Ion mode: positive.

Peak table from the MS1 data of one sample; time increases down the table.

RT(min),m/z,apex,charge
2.18,366.543,2.9e3,-
2.18,258.130,2.8e3,-
2.19,272.169,6.2e3,-
2.19,451.752,2.6e3,3
2.19,380.634,4.6e3,2
2.20,128.019,1.8e4,-
2.20,207.111,7.7e3,-
2.20,464.214,5.7e3,1
2.20,331.508,5.4e3,3
2.20,416.152,5.3e3,2
2.20,201.044,3.9e3,-
2.20,496.757,2.8e3,2
2.20,230.889,2.5e3,-
2.21,239.969,6.8e3,-
2.21,241.995,2.6e3,-
2.21,456.901,7.0e3,3
2.22,200.604,4.1e3,-
2.22,402.188,4.0e3,2
2.22,400.196,3.8e3,-
2.22,120.080,2.8e3,-
2.22,386.703,7.9e3,2
2.22,254.135,7.5e3,-
2.22,195.064,3.9e3,-
2.22,593.327,3.5e3,-
2.22,173.079,2.7e3,-
2.22,247.128,2.6e3,-
2.23,373.197,9.9e3,2
2.23,256.459,1.3e4,3
2.23,356.205,1.1e4,2
2.23,472.757,9.1e3,2
2.23,376.200,7.7e3,2
2.23,403.158,6.8e3,2
2.23,213.159,6.3e3,-
2.23,430.230,5.8e3,-
2.23,392.169,5.7e3,2
2.23,395.171,5.3e3,2
2.23,329.941,5.3e3,-
2.23,452.683,5.2e3,2
2.23,388.152,5.0e3,2
2.23,767.361,3.7e3,-
2.23,294.797,3.2e3,3
2.23,185.165,3.1e3,-
2.23,460.667,2.8e3,2
2.23,439.586,2.7e3,3
2.23,438.637,2.7e3,2
2.24,441.692,1.6e4,2
2.24,430.917,8.5e3,-
2.24,860.397,6.2e3,1
2.24,380.228,5.2e3,-
2.24,471.219,4.1e3,2
2.24,661.238,1.5e4,2
2.24,613.771,1.2e4,2
2.24,629.746,5.5e3,1
2.24,427.544,3.8e3,3
2.24,650.219,3.0e3,-
2.25,618.753,1.6e4,2
2.25,607.759,1.5e4,2
2.25,664.248,1.2e4,2
2.25,599.774,1.1e4,2
2.25,613.777,1.1e4,2
2.25,406.176,5.1e3,-
2.25,703.729,4.7e3,2
2.25,400.188,3.5e3,-
2.25,602.784,3.1e3,-
2.25,418.160,2.9e3,-
2.25,672.232,2.8e3,2
2.25,304.384,2.6e3,-
2.25,650.729,2.5e3,-
2.26,420.259,5.1e3,-
2.26,271.920,3.4e3,-
2.26,392.861,2.8e3,-
2.26,403.486,2.6e3,-
2.26,403.879,1.1e4,3
2.26,480.261,1.1e4,2
2.26,536.805,8.2e3,2
2.26,605.310,7.3e3,2
2.26,512.915,7.2e3,3
2.26,597.326,3.7e3,-
2.26,779.859,3.4e3,2
2.26,320.079,3.3e3,-
2.26,624.283,3.1e3,2
2.26,393.237,3.0e3,-
2.26,391.431,2.9e3,-
2.27,266.648,7.4e3,2
2.27,532.284,5.7e3,-
2.27,527.571,4.1e3,3
2.27,270.195,4.0e3,-
2.27,285.622,3.9e3,-
2.27,390.213,3.5e3,-
2.27,303.411,3.1e3,-
2.27,416.527,2.6e3,3
2.27,573.795,3.9e3,2
2.27,362.664,3.3e3,-
2.28,309.694,1.7e4,2
2.28,715.830,1.2e4,2
2.28,476.759,1.1e4,2
2.28,484.885,9.7e3,3
2.28,318.176,8.3e3,3
2.28,704.838,8.1e3,2
2.28,726.822,7.7e3,2
